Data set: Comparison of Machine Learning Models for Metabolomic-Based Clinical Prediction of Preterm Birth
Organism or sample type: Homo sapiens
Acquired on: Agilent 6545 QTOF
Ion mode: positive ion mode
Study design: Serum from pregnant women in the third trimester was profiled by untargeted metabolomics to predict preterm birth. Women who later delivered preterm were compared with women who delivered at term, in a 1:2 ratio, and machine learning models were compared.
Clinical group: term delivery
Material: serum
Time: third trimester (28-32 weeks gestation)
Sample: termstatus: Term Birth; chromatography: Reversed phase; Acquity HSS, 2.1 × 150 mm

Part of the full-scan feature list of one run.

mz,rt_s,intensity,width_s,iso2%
621.279,583,1.0e3,7,-
844.474,583,7.0e2,3,-
288.633,583,4.1e3,5,-
548.297,583,2.0e3,4,-
287.129,583,1.8e3,6,-
558.292,583,1.4e3,4,-
546.794,583,1.3e3,4,-
651.426,583,9.3e2,4,-
798.977,583,2.3e3,3,-
604.290,583,2.3e3,6,10
289.631,583,1.6e3,6,-
200.200,584,4.1e3,4,-
255.192,584,4.0e3,7,-
855.563,584,1.8e3,10,-
810.977,584,1.4e3,3,-
619.254,584,9.0e2,7,-
813.986,584,2.3e3,3,-
563.374,584,2.3e3,4,-
607.400,584,1.3e3,4,-
558.792,584,6.8e2,4,-
562.301,584,6.6e2,4,-
551.311,585,5.1e3,4,-
811.537,585,3.5e3,9,-
563.311,585,1.2e3,6,-
559.295,585,1.1e3,5,-
560.296,585,1.0e3,4,-
300.632,585,1.3e3,5,-
634.306,585,9.5e2,4,-
406.271,585,6.7e2,11,-
825.985,585,9.2e2,5,-
519.348,586,2.8e3,4,-
972.576,586,1.2e3,3,-
475.322,586,4.5e3,4,-
470.366,586,7.9e2,4,-
651.296,586,6.8e2,5,-
628.296,586,9.3e2,7,-
514.393,586,7.3e2,4,-
576.385,586,7.3e2,14,-
379.171,587,1.4e3,8,-
579.364,587,8.3e2,16,-
264.252,587,8.0e2,4,-
426.340,587,6.3e2,5,-
414.785,587,1.1e3,10,-
236.221,587,1.1e3,4,-
219.195,588,2.3e3,4,-
140.067,588,1.9e3,4,-
389.228,588,7.6e2,11,-
497.270,588,6.3e2,12,-
553.871,588,1.6e3,12,-
485.962,588,6.4e2,11,-
307.166,588,3.9e3,4,-
363.176,588,1.0e3,5,-
418.265,588,7.0e2,11,-
556.349,589,5.0e3,12,-
149.023,589,1.2e3,4,-
327.212,589,7.3e2,4,-
511.249,589,4.1e3,5,-
495.255,589,9.2e2,3,-
528.408,589,8.2e2,8,-
476.274,589,6.7e2,4,-
454.291,590,1.9e3,4,-
695.435,590,8.8e2,14,-
347.161,590,1.3e3,4,-
512.253,590,9.9e2,6,-
395.250,590,4.4e3,11,-
202.590,590,1.5e3,4,-
307.187,590,8.1e2,4,-
534.838,591,3.6e3,12,-
471.287,591,8.6e2,10,-
179.588,591,7.4e2,3,-
223.104,591,6.7e2,3,-
767.511,591,4.6e3,11,8
437.192,591,2.6e3,5,-
531.858,591,2.4e3,12,-
391.163,591,1.8e3,4,-
762.555,591,7.8e2,12,-
315.230,591,7.1e2,3,-
311.197,592,1.5e3,4,-
392.772,592,6.3e2,10,-
295.165,592,8.2e2,4,-
379.207,592,1.9e3,3,-
263.197,592,1.0e3,5,-
532.360,593,1.2e3,13,-
456.611,593,8.8e2,10,-
339.177,593,6.9e2,4,-
670.944,593,6.3e2,14,-
535.338,594,1.2e3,13,-
673.924,594,9.2e2,13,-
381.223,594,9.0e2,7,-
580.289,594,7.0e2,5,-
240.098,594,6.2e2,5,-
397.233,594,6.8e2,5,-
271.187,594,1.6e3,4,-
510.347,594,1.4e3,12,-
395.751,595,1.6e3,11,-
501.332,595,1.1e3,12,-
297.146,595,1.0e3,5,-
515.312,595,7.5e2,4,-
673.422,595,1.3e3,12,-
718.528,596,9.7e2,10,-
512.825,596,4.2e3,12,-
651.910,596,1.6e3,13,-
365.192,596,6.8e2,5,-
509.845,597,2.7e3,12,-
125.986,597,1.8e3,20,-
373.236,597,1.3e3,10,-
317.207,597,1.0e3,9,-
315.193,597,7.9e2,5,-
441.936,597,6.8e2,12,-
534.660,597,6.3e2,12,-
489.338,598,4.0e3,7,-
421.745,598,6.3e2,3,-
546.353,598,2.8e3,4,-
568.335,598,9.9e2,4,-
292.654,598,9.2e2,3,-
310.155,598,8.0e2,4,-
249.182,598,1.2e3,17,-
648.931,598,8.5e2,14,-
370.257,599,2.9e3,4,-
299.160,599,1.2e3,4,-
161.096,599,1.2e3,3,-
194.593,599,1.1e3,3,-
393.157,599,7.1e2,4,-
332.221,599,6.5e2,4,-
101.950,599,1.1e3,18,-
84.960,599,9.5e2,20,-
206.101,599,8.8e2,4,-
157.084,599,8.6e2,18,-
215.106,599,8.3e2,5,-
142.976,599,8.1e2,19,-
209.117,599,6.5e2,4,-
651.409,600,2.3e3,13,-
570.353,600,1.5e3,4,-
185.588,600,1.4e3,4,-
371.260,600,6.7e2,4,-
423.197,600,1.5e3,10,-
488.334,600,1.5e3,10,-
630.399,600,9.3e2,11,-
321.166,600,6.8e2,4,-
626.918,601,1.4e3,11,-
629.396,601,3.4e3,11,-
519.985,601,8.4e2,8,-
437.211,602,1.5e3,4,-
479.319,602,1.2e3,11,-
201.975,602,6.3e2,16,-
476.273,602,4.5e3,4,-
490.811,602,4.5e3,10,-
331.187,602,3.7e3,6,-
487.832,602,2.7e3,11,-
246.623,602,2.4e3,4,-
498.255,602,6.5e2,4,-
539.317,602,3.5e3,7,-
495.292,602,1.1e3,4,-
269.208,603,1.4e3,9,-
327.192,603,1.0e3,5,-
235.167,603,7.4e2,4,-
523.249,603,1.2e3,11,-
429.141,604,7.1e2,3,-
607.383,604,4.4e3,13,-
329.208,604,3.0e3,3,-
505.309,604,8.7e2,13,-
465.819,604,2.4e3,13,-
457.305,604,1.0e3,12,-
279.194,604,8.4e2,4,-
359.218,604,7.0e2,5,-
467.260,605,4.5e3,5,-
140.068,605,1.9e3,2,-
604.905,605,1.5e3,14,-
674.502,605,9.7e2,10,-
603.297,605,2.5e3,7,-
525.298,606,1.3e3,5,-
522.795,606,1.2e3,4,-
808.975,606,8.0e2,5,-
618.245,606,7.5e2,9,-
762.977,607,2.6e3,3,-
580.290,607,2.0e3,7,-
913.605,607,1.8e3,7,-
526.301,607,1.2e3,5,-
296.145,607,1.1e3,7,-
962.591,607,1.0e3,4,-
597.280,607,9.5e2,8,-
595.255,607,7.7e2,7,-
524.298,607,2.5e3,5,-
298.144,607,2.0e3,6,-
276.633,607,1.1e3,8,-
799.979,607,8.2e2,4,-
771.963,607,7.3e2,3,-
796.971,607,6.3e2,4,-
280.170,607,6.2e2,6,-
586.307,607,4.9e3,6,-
534.292,607,1.2e3,5,24
523.297,607,1.1e3,5,-
297.146,608,3.6e3,7,-
790.993,608,1.3e3,4,-
295.643,608,1.2e3,6,-
808.474,608,8.8e2,5,-
596.391,608,6.2e2,13,-
540.318,608,1.7e3,5,-
214.216,608,8.0e2,5,-
574.379,609,8.4e2,12,-
445.312,609,1.0e3,6,-
298.176,609,6.7e2,5,-
292.654,609,2.7e3,7,-
724.457,610,7.4e2,11,-
604.300,610,6.2e2,7,-
98.984,610,2.6e3,4,-
312.228,610,1.9e3,4,-
869.579,611,2.0e3,11,-
582.892,611,2.0e3,14,-
511.286,611,6.3e2,6,-
585.872,611,2.9e3,14,-
140.068,611,1.9e3,5,-
702.443,611,1.1e3,12,-
476.292,612,8.7e2,11,-
630.477,612,8.1e2,10,-
605.327,612,7.7e2,3,-
636.435,612,1.6e3,10,-
586.373,612,1.2e3,15,-
490.634,612,8.4e2,9,-
443.806,613,2.1e3,11,-
552.364,613,1.2e3,12,-
365.192,613,3.9e3,4,-
349.161,613,8.2e2,3,-
544.336,614,3.2e3,4,-
444.308,614,1.2e3,10,-
475.958,614,1.1e3,10,-
377.192,614,9.9e2,6,-
525.265,614,8.5e2,7,-
366.299,614,1.9e3,4,-
321.240,614,1.1e3,6,-
560.879,615,2.4e3,14,-
280.654,615,2.0e3,5,-
435.293,615,1.1e3,10,-
319.223,615,2.7e3,5,-
523.356,615,2.0e3,5,-
461.283,615,1.0e3,13,-
677.952,618,8.1e2,12,-
461.617,618,7.6e2,12,-
825.552,618,3.0e3,11,9
204.138,618,2.7e3,3,-
680.430,618,1.6e3,14,-
421.793,618,1.6e3,11,-
611.302,618,9.0e2,8,-
243.134,618,7.8e2,5,-
709.468,618,6.8e2,4,-
413.279,618,6.4e2,12,-
372.273,619,1.5e3,4,-
530.353,619,1.1e3,12,-
511.286,619,9.7e2,4,-
293.208,619,8.4e2,8,-
214.216,619,7.7e2,4,-
101.950,619,1.1e3,15,-
539.332,620,8.0e2,11,-
157.084,620,7.6e2,14,-
665.442,620,1.1e3,4,-
538.866,620,3.1e3,13,-
259.630,620,1.0e3,4,-
502.288,621,1.2e3,4,-
480.307,621,4.6e3,4,-
591.406,621,4.3e3,9,-
658.417,621,2.8e3,12,-
656.440,621,8.4e2,12,-
621.416,622,1.8e3,4,-
84.960,622,9.3e2,17,-
178.088,622,1.0e3,4,-
425.278,622,8.9e2,15,-
438.296,622,2.9e3,4,-
658.918,622,1.8e3,13,-
140.951,622,7.5e2,45,-
446.608,622,7.1e2,12,-
331.187,623,3.2e3,4,-
460.277,623,8.3e2,4,-
399.174,623,7.4e2,4,-
333.166,623,7.2e2,4,-
577.391,623,2.8e3,3,-
194.593,623,2.3e3,4,-
655.939,623,1.3e3,12,-
592.409,623,1.2e3,9,-
354.263,623,8.8e2,4,-
659.419,623,8.4e2,12,-
572.435,623,7.7e2,5,-
240.231,623,6.3e2,4,-
519.832,624,4.3e3,14,-
249.184,624,1.3e3,4,-
524.657,624,7.6e2,15,-
586.450,624,6.3e2,11,-
367.244,624,1.2e3,4,-
528.408,624,1.1e3,4,-
508.843,624,6.8e2,11,-
533.364,625,4.7e3,4,-
285.153,625,2.8e3,3,-
516.853,625,2.7e3,14,-
569.299,625,1.2e3,4,-
513.340,625,1.8e3,4,-
285.203,625,9.3e2,4,-
294.139,625,6.7e2,3,-
575.315,625,1.0e3,3,-
365.134,626,9.4e2,4,-
402.258,626,3.6e3,13,-
484.382,626,1.5e3,4,-
623.299,626,1.1e3,7,-
513.244,626,8.1e2,4,-
636.404,626,3.7e3,12,-
140.068,626,1.8e3,5,-
517.354,626,1.5e3,12,-
440.356,626,1.3e3,4,-
263.197,626,1.1e3,14,-
629.312,626,7.8e2,4,-
288.640,626,7.0e2,6,-
292.283,626,6.7e2,4,-
781.526,627,4.2e3,10,9
289.640,627,2.5e3,5,-
247.226,627,9.6e2,4,-
606.306,627,8.1e2,6,-
104.106,627,1.7e3,5,-
508.338,627,1.2e3,14,-
290.638,627,8.9e2,5,-
612.322,627,8.7e2,4,-
317.207,627,7.9e2,7,-
331.223,628,3.9e3,6,-
451.228,628,1.6e3,4,-
402.759,628,1.5e3,13,-
633.926,628,1.5e3,13,-
336.309,628,1.4e3,4,-
533.148,628,1.2e3,3,-
308.278,628,7.4e2,4,-
291.252,628,7.4e2,4,-
776.570,628,7.3e2,10,-
550.314,628,6.4e2,6,-
396.330,628,1.1e3,4,-
352.304,628,7.5e2,5,-
354.299,628,6.2e2,6,-
636.906,628,2.4e3,13,-
480.343,628,1.9e3,6,-
380.336,628,6.9e2,3,-
502.325,628,6.4e2,6,-
482.359,629,3.1e3,6,-
327.249,629,1.1e3,24,-
260.656,629,6.8e2,5,-
545.378,630,1.0e3,3,-
510.315,630,7.6e2,11,-
459.294,630,4.7e3,3,8
353.228,630,1.4e3,4,-
161.096,630,2.5e3,4,-
249.124,630,2.0e3,4,-
575.332,630,1.7e3,4,-
277.179,630,1.2e3,4,-
503.257,630,1.0e3,3,-
57.070,630,7.5e2,4,-
258.111,630,7.0e2,5,-
441.283,630,6.5e2,4,-
203.106,631,1.1e3,4,-
199.093,631,1.0e3,4,-
971.646,631,6.3e2,12,-
315.135,631,2.2e3,5,-
611.913,631,1.8e3,13,-
509.981,631,9.0e2,16,-
614.892,632,3.1e3,13,-
494.840,632,3.1e3,13,-
486.326,632,1.0e3,14,-
379.207,632,8.0e2,4,-
731.464,632,7.9e2,13,-
495.341,633,1.7e3,12,-
614.391,633,4.7e3,13,-
625.394,633,6.3e2,3,-
547.379,633,2.1e3,8,-
254.247,634,6.5e2,5,-
91.504,634,2.5e3,134,-
124.964,634,6.8e2,99,-
737.500,634,4.8e3,10,9
581.372,635,7.1e2,2,-
345.202,635,2.3e3,4,-
612.414,635,1.2e3,14,-
732.544,635,7.1e2,12,-
380.244,636,1.2e3,9,-
537.337,636,8.3e2,4,-
495.306,636,1.0e3,15,-
142.976,637,8.8e2,43,-
592.880,638,3.4e3,13,-
472.827,638,2.9e3,12,-
493.311,638,7.8e2,4,-
365.134,638,4.8e3,7,-
590.401,638,1.6e3,13,-
480.630,638,1.1e3,12,-
317.207,638,2.2e3,4,-
399.197,638,1.3e3,5,-
709.451,638,1.0e3,14,-
927.620,638,1.0e3,11,-
405.259,638,7.2e2,4,-
473.328,639,1.6e3,12,-
361.233,639,1.1e3,4,-
449.286,639,7.6e2,4,-
373.233,639,7.0e2,6,-
589.900,639,2.2e3,13,-
335.182,640,3.8e3,3,-
236.164,640,2.1e3,4,-
262.143,640,1.7e3,4,-
199.093,640,1.5e3,4,-
444.306,640,3.8e3,3,-
70.991,640,1.2e3,101,-
